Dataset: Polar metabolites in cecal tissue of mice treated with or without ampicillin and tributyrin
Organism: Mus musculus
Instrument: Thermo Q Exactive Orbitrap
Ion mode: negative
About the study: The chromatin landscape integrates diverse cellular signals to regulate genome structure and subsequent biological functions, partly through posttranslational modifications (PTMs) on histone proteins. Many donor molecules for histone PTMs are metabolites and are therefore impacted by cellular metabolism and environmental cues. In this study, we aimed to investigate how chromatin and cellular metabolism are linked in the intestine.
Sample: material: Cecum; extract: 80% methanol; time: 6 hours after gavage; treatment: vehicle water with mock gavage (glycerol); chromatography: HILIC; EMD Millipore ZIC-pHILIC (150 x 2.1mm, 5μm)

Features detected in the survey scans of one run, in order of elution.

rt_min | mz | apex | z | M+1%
2.25 | 494.289 | 3.7e5 | - | -
2.25 | 449.151 | 3.5e5 | - | -
2.25 | 507.333 | 3.1e5 | 1 | 34
2.25 | 712.528 | 2.9e5 | - | -
2.25 | 734.477 | 2.8e5 | - | -
2.25 | 848.598 | 2.8e5 | - | -
2.25 | 684.498 | 1.7e5 | - | -
2.27 | 319.228 | 5.2e5 | 1 | 28
2.27 | 126.031 | 8.9e4 | - | -
2.27 | 238.128 | 7.4e4 | - | -
2.27 | 479.374 | 5.3e5 | - | -
2.27 | 712.493 | 5.3e5 | 1 | 47
2.27 | 780.519 | 5.0e5 | - | -
2.27 | 806.532 | 2.8e5 | 1 | 66
2.27 | 862.591 | 2.4e5 | - | -
2.27 | 809.554 | 1.9e5 | - | -
2.30 | 225.186 | 4.0e5 | - | -
2.30 | 309.207 | 3.1e5 | 1 | 19
2.30 | 251.202 | 2.9e5 | - | -
2.30 | 431.265 | 2.9e5 | - | -
2.30 | 239.202 | 1.6e5 | - | -
2.30 | 221.155 | 1.5e5 | - | -
2.30 | 249.186 | 1.1e5 | - | -
2.30 | 243.196 | 9.9e4 | - | -
2.30 | 179.056 | 9.7e4 | - | -
2.30 | 235.170 | 8.9e4 | - | -
2.30 | 273.207 | 8.4e4 | - | -
2.30 | 277.181 | 6.8e4 | - | -
2.30 | 184.098 | 6.1e4 | - | -
2.30 | 367.249 | 5.8e4 | - | -
2.30 | 155.108 | 5.1e4 | - | -
2.30 | 413.254 | 4.9e4 | - | -
2.30 | 786.566 | 5.3e5 | 1 | 51
2.30 | 491.338 | 4.3e5 | - | -
2.30 | 860.569 | 3.6e5 | - | -
2.30 | 778.505 | 3.1e5 | 1 | 44
2.30 | 754.504 | 2.3e5 | - | -
2.30 | 784.548 | 2.3e5 | - | -
2.30 | 758.534 | 2.0e5 | - | -
2.30 | 823.533 | 2.0e5 | - | -
